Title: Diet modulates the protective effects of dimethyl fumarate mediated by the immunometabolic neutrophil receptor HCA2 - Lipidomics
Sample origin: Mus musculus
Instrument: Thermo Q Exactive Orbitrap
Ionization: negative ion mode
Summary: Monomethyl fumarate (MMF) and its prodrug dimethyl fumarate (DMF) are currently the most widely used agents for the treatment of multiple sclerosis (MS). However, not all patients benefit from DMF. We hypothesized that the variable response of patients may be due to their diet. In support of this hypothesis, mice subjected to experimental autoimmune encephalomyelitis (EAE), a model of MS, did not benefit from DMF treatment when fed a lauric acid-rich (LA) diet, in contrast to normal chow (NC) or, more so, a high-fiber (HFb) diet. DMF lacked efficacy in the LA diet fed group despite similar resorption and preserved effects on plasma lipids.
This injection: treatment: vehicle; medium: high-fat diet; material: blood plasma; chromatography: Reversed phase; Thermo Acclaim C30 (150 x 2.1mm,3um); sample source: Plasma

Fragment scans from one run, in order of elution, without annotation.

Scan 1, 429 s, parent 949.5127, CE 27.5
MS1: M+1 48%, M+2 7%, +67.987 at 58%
494.0178 / 49; 263.3157 / 43; 189.9229 / 48; 180.9745 / 95; 112.9873 / 999; 97.1330 / 47; 91.9751 / 260

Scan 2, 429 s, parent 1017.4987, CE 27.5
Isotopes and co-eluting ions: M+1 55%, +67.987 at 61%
708.4292 / 85; 353.8101 / 71; 248.9605 / 102; 180.9744 / 177; 145.0332 / 72; 112.9871 / 999; 91.9768 / 398

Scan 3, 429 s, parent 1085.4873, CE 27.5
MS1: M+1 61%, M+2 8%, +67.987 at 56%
894.2246 / 122; 879.0449 / 109; 839.7962 / 101; 248.9602 / 141; 180.9740 / 143; 112.9871 / 999; 91.9785 / 280; 91.9722 / 213; 83.1036 / 87

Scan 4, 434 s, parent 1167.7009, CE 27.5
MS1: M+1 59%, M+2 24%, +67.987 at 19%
1167.6888 / 263; 840.4728 / 164; 354.6830 / 139; 306.0829 / 977; 243.3078 / 140; 158.0467 / 120; 132.8220 / 120; 112.9873 / 153; 91.9755 / 999; 87.0095 / 375

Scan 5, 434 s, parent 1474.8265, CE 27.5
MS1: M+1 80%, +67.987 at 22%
1251.0195 / 873; 832.2488 / 634; 532.5948 / 962; 487.4241 / 679; 467.7740 / 538; 405.1504 / 999; 161.0468 / 821; 154.0523 / 713; 127.0372 / 497; 119.0362 / 631

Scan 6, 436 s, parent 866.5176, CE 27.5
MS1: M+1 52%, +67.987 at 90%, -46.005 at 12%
559.0569 / 171; 517.1527 / 216; 498.8549 / 186; 435.5158 / 212; 112.9871 / 999; 91.9761 / 838

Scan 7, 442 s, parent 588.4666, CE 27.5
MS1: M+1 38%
588.4675 / 999; 91.9746 / 38; 88.0086 / 8; 72.0687 / 11; 53.9197 / 8

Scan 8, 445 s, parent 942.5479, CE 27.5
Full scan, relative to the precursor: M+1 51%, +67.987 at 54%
684.8589 / 42; 452.5330 / 41; 112.9872 / 999; 91.9763 / 170

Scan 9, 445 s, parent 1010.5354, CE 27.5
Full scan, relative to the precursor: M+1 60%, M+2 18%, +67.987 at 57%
858.9603 / 52; 303.2334 / 44; 152.8947 / 41; 112.9871 / 999; 93.9847 / 40; 91.9766 / 195

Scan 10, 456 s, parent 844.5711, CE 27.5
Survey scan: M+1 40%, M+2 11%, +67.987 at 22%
747.2376 / 198; 706.8229 / 203; 585.9665 / 180; 504.9447 / 183; 279.2337 / 245; 131.0075 / 160; 91.9757 / 372; 89.0251 / 999; 68.9835 / 174

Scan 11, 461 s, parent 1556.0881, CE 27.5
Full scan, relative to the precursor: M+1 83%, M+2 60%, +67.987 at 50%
1201.2324 / 176; 814.5446 / 172; 740.5198 / 454; 716.4081 / 180; 574.8876 / 178; 316.0394 / 141; 279.2334 / 999; 253.2175 / 385; 211.7207 / 116

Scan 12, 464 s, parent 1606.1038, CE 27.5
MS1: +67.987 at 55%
791.5482 / 140; 790.5427 / 189; 741.5208 / 94; 740.5247 / 184; 304.2351 / 152; 303.2326 / 626; 280.2364 / 203; 279.2329 / 999; 259.2435 / 97; 253.2172 / 232

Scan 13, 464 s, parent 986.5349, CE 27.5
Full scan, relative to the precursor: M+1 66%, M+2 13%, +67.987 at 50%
112.9872 / 999; 91.9787 / 127; 91.9721 / 126

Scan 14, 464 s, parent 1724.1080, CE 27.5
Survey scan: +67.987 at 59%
1358.0264 / 929; 1352.4973 / 880; 849.6688 / 727; 621.6500 / 694; 601.8912 / 717; 517.0261 / 635; 513.9862 / 681; 303.2334 / 999; 279.2336 / 914; 166.2737 / 571

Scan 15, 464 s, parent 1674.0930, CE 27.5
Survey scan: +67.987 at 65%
1089.5753 / 819; 996.8035 / 686; 898.8316 / 705; 898.2589 / 766; 354.4099 / 545; 303.2354 / 999; 279.2329 / 923; 215.2792 / 527; 166.7399 / 380; 160.0713 / 380

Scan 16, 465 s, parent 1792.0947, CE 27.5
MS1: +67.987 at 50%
897.4547 / 880; 644.5547 / 897; 635.3413 / 789; 544.0214 / 718; 303.2339 / 999; 284.8889 / 614; 176.2854 / 455; 165.8258 / 559; 127.5314 / 347; 125.8450 / 436

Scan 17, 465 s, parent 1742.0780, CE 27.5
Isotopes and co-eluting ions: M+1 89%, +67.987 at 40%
1515.9100 / 849; 1490.4690 / 844; 1402.0151 / 781; 1295.3904 / 999; 681.0441 / 676; 522.8511 / 694; 453.4064 / 650; 263.2838 / 509; 201.7655 / 516; 178.5034 / 547

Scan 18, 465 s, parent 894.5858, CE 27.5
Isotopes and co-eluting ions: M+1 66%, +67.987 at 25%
753.9048 / 82; 382.4323 / 94; 303.2332 / 202; 279.2331 / 93; 138.9450 / 76; 110.0009 / 76; 91.9789 / 163; 91.9727 / 219; 89.0252 / 999; 83.0077 / 61

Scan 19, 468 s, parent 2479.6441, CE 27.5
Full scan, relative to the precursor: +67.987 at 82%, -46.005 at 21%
2160.0305 / 999; 1787.5339 / 766; 1395.5554 / 816; 1199.6459 / 806; 1135.1538 / 919; 661.9675 / 654; 493.4267 / 616; 337.0064 / 525; 328.6808 / 609

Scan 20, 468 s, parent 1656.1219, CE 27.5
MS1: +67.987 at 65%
791.5413 / 204; 790.5456 / 202; 337.8532 / 67; 313.3765 / 72; 304.2371 / 184; 303.2335 / 999; 279.2330 / 393; 244.9229 / 73; 224.0717 / 58; 149.9518 / 64

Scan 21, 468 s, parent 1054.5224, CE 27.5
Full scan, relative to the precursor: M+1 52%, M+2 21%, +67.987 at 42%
329.3074 / 62; 231.8556 / 66; 205.8272 / 66; 180.9737 / 112; 112.9871 / 999; 91.9767 / 269

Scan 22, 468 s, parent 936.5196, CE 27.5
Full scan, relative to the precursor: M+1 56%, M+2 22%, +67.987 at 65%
630.4394 / 83; 112.9868 / 999; 91.9771 / 306; 86.1153 / 72

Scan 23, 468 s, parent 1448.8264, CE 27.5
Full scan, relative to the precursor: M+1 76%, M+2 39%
626.1275 / 999; 469.5194 / 979; 306.0839 / 981; 262.8263 / 833; 215.2159 / 873; 182.9154 / 783; 180.2089 / 846

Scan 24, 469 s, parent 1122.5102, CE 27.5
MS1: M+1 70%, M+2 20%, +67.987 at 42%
736.5846 / 125; 536.9755 / 125; 529.7568 / 104; 468.1425 / 126; 308.0421 / 106; 180.9752 / 193; 112.9870 / 999; 91.9788 / 267; 91.9724 / 382

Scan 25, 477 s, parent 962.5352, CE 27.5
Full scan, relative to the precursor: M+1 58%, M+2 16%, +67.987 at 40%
112.9870 / 999; 91.9780 / 173; 91.9717 / 92

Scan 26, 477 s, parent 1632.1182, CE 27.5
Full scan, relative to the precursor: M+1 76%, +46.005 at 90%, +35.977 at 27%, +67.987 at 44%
1414.0437 / 135; 790.5388 / 180; 767.3832 / 124; 766.5299 / 132; 733.8632 / 111; 390.3123 / 120; 303.2331 / 387; 279.2333 / 999; 208.5948 / 82; 199.8421 / 83

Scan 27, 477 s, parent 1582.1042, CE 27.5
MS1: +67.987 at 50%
591.4816 / 189; 539.2727 / 145; 455.1597 / 131; 423.3105 / 176; 280.2373 / 259; 279.2325 / 999; 253.2174 / 179; 244.2092 / 124; 191.2639 / 128; 175.7987 / 127

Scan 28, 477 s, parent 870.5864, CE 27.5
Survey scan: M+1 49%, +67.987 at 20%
851.4231 / 83; 730.5694 / 67; 459.3211 / 62; 279.2339 / 270; 181.1016 / 56; 167.8824 / 65; 100.8834 / 65; 97.9298 / 53; 91.9738 / 186; 89.0251 / 999

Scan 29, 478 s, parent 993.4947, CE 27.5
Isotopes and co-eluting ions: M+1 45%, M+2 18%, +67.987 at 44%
944.4001 / 186; 857.5212 / 656; 632.6100 / 165; 509.3607 / 189; 509.0738 / 192; 303.2332 / 221; 255.2338 / 194; 241.0128 / 251; 91.9786 / 999; 91.9721 / 915

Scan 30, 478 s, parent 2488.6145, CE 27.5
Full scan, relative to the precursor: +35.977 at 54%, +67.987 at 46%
1745.9774 / 316; 1277.4441 / 265; 868.0234 / 257; 857.5295 / 999; 621.5958 / 290; 414.1000 / 239; 359.1279 / 229; 328.8172 / 199; 316.9752 / 197; 263.3198 / 239

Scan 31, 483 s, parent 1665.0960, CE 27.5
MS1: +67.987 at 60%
1299.4542 / 330; 884.5403 / 999; 883.5367 / 992; 772.2824 / 225; 417.2473 / 254; 400.1739 / 212; 304.2357 / 196; 303.2318 / 505; 281.2487 / 447; 241.0128 / 372

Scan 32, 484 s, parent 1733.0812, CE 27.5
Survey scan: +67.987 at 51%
884.5403 / 637; 883.5411 / 999; 657.9473 / 181; 579.2944 / 251; 303.2322 / 395; 289.0323 / 156; 281.2490 / 436; 241.0124 / 290; 166.4962 / 145

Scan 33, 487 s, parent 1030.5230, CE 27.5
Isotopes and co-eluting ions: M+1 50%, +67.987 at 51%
483.7668 / 65; 440.2051 / 65; 373.2767 / 63; 229.0992 / 64; 112.9871 / 999; 91.9768 / 238

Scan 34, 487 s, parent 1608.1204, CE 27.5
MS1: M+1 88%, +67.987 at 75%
1104.4421 / 135; 870.5991 / 115; 817.9003 / 162; 599.3420 / 111; 427.3078 / 105; 418.3188 / 119; 397.6593 / 103; 363.6135 / 112; 279.2329 / 999; 270.9628 / 107

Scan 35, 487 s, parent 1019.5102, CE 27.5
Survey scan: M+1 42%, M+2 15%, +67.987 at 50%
883.5443 / 939; 882.6185 / 240; 756.9807 / 215; 579.3024 / 309; 303.2314 / 335; 281.2504 / 246; 241.0128 / 343; 152.9194 / 195; 120.9286 / 190; 91.9750 / 999

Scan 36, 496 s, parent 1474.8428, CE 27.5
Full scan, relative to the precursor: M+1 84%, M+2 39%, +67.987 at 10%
1474.8403 / 812; 1167.7463 / 174; 964.6721 / 147; 640.5668 / 108; 306.0835 / 999; 262.0924 / 73; 202.0738 / 76; 158.0467 / 230; 143.0368 / 96; 116.0367 / 83

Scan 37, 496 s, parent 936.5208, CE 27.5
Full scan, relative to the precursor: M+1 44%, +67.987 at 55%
169.2056 / 40; 112.9870 / 999; 91.9732 / 175

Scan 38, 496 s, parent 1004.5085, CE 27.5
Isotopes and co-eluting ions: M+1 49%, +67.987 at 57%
991.1291 / 74; 674.4506 / 67; 444.2772 / 70; 180.9755 / 91; 117.9526 / 59; 112.9872 / 999; 98.0534 / 57; 91.9733 / 241; 87.8629 / 65

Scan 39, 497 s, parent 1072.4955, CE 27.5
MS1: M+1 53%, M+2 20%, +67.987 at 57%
762.4254 / 117; 599.7512 / 130; 525.8599 / 117; 471.1214 / 107; 420.3262 / 102; 180.9745 / 177; 140.9711 / 104; 112.9873 / 999; 91.9748 / 607

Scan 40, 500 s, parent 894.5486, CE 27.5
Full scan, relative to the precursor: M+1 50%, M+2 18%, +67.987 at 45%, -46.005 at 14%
584.1672 / 91; 542.3647 / 82; 495.4464 / 92; 493.0193 / 89; 244.9884 / 88; 112.9873 / 999; 97.1088 / 70; 91.9760 / 357; 89.0253 / 346

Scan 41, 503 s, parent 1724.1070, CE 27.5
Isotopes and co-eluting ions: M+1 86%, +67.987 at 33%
1574.7222 / 999; 1376.3683 / 972; 1231.9438 / 978; 856.9412 / 950; 381.3741 / 656; 375.9779 / 631; 327.2350 / 942; 216.1767 / 603; 214.4636 / 574

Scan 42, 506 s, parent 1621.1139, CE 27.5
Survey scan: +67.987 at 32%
945.5207 / 130; 941.1519 / 133; 716.2369 / 132; 688.5480 / 591; 687.5448 / 999; 520.4836 / 157; 374.7452 / 141; 327.2318 / 121; 305.1905 / 98; 112.9871 / 979

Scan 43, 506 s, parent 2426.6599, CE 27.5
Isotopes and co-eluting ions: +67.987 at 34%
2116.7156 / 192; 1989.8776 / 246; 1122.8444 / 200; 687.5475 / 999; 599.5901 / 161; 340.3298 / 144; 327.2328 / 182; 303.6699 / 120; 299.0705 / 131; 269.8347 / 132

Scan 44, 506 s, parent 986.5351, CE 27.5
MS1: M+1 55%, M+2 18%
924.2443 / 141; 474.4662 / 125; 375.3514 / 150; 265.7607 / 98; 132.9151 / 105; 112.9873 / 999; 100.9482 / 101; 91.9775 / 660; 91.9713 / 154; 80.9023 / 101

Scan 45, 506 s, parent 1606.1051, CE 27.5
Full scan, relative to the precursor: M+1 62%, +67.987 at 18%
1194.2605 / 633; 817.1271 / 607; 740.5270 / 678; 481.9117 / 551; 401.5358 / 459; 343.1194 / 509; 327.2334 / 696; 277.2185 / 999; 255.2332 / 788; 227.2773 / 453

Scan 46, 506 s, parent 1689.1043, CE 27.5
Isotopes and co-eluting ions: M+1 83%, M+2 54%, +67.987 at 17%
814.3947 / 749; 687.5461 / 999; 677.1819 / 857; 501.4316 / 717; 363.0872 / 729; 354.1310 / 735; 203.5415 / 529; 196.5025 / 501; 188.6560 / 664; 160.6851 / 575

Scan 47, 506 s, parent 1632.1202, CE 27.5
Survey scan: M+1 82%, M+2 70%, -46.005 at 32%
1251.1018 / 598; 867.4118 / 655; 702.4241 / 559; 497.1277 / 518; 495.8170 / 489; 327.2329 / 999; 279.2327 / 786; 236.0117 / 394; 223.3257 / 378; 184.7691 / 322

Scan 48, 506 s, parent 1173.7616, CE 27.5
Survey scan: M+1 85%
1173.7642 / 999; 895.5726 / 159; 882.3824 / 143; 872.3757 / 144; 685.0930 / 138; 429.8032 / 136; 257.1555 / 135; 253.7902 / 130; 91.9784 / 507; 91.9722 / 282

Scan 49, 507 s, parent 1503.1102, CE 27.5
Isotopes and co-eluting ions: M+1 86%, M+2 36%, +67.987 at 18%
1333.9897 / 179; 687.5432 / 999; 390.3677 / 155; 277.2195 / 199; 189.6819 / 145; 136.1485 / 131

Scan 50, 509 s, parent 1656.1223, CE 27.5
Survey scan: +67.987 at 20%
791.5429 / 257; 790.5394 / 430; 480.3095 / 205; 328.2356 / 253; 327.2333 / 999; 284.2457 / 67; 283.2429 / 390; 256.2368 / 147; 255.2333 / 673; 168.0438 / 61

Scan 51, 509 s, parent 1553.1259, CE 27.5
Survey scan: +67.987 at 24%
688.5485 / 678; 687.5454 / 999; 327.2323 / 72; 255.2334 / 59; 168.0441 / 154

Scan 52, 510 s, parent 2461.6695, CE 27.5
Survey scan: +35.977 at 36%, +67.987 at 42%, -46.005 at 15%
2208.4297 / 361; 790.5426 / 777; 727.9068 / 317; 629.1385 / 343; 346.7245 / 257; 327.2352 / 999; 285.6190 / 243; 283.2471 / 295; 255.2338 / 678; 216.8302 / 224

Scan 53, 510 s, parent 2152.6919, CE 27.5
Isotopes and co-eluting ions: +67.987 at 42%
1670.3367 / 73; 1173.7404 / 99; 688.5508 / 199; 687.5433 / 999; 534.5887 / 81; 378.1593 / 57; 355.2946 / 58; 297.5385 / 63; 196.2076 / 48; 168.0444 / 73

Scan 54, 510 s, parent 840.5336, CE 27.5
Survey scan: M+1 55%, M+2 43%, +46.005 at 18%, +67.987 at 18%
327.2325 / 930; 283.2426 / 552; 255.2341 / 999; 91.9790 / 431; 91.9727 / 627; 58.9596 / 195

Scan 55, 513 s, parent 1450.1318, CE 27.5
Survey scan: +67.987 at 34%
687.5463 / 999; 168.0443 / 109

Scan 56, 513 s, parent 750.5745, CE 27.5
690.5591 / 375; 452.2801 / 43; 255.2332 / 999; 227.2022 / 735; 168.0442 / 146; 91.9773 / 45; 78.9592 / 58

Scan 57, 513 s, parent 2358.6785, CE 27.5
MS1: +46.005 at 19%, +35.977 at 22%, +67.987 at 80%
1957.8394 / 129; 1442.9281 / 114; 761.1519 / 101; 688.5500 / 213; 687.5465 / 999; 500.3911 / 87; 493.1441 / 88; 460.8194 / 86; 437.1377 / 77; 327.2325 / 95

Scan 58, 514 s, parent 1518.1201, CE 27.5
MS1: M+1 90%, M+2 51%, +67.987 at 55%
1350.9734 / 297; 743.4900 / 344; 687.5470 / 999; 377.3860 / 309; 348.8268 / 250; 254.7366 / 254; 210.5496 / 298; 117.9274 / 250; 112.9876 / 731; 106.4246 / 256

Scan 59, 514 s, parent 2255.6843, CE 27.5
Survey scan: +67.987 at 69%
1467.2538 / 90; 688.5503 / 172; 687.5453 / 999; 498.2968 / 72; 403.4901 / 66; 380.9751 / 74; 262.4940 / 61; 237.2934 / 62; 227.2136 / 63; 168.0432 / 65

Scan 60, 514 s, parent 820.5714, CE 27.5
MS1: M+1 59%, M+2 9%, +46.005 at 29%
715.1644 / 127; 657.9136 / 109; 354.1577 / 111; 297.2430 / 296; 281.2490 / 376; 272.7610 / 102; 271.2279 / 615; 255.2336 / 213; 91.9796 / 271; 91.9733 / 999
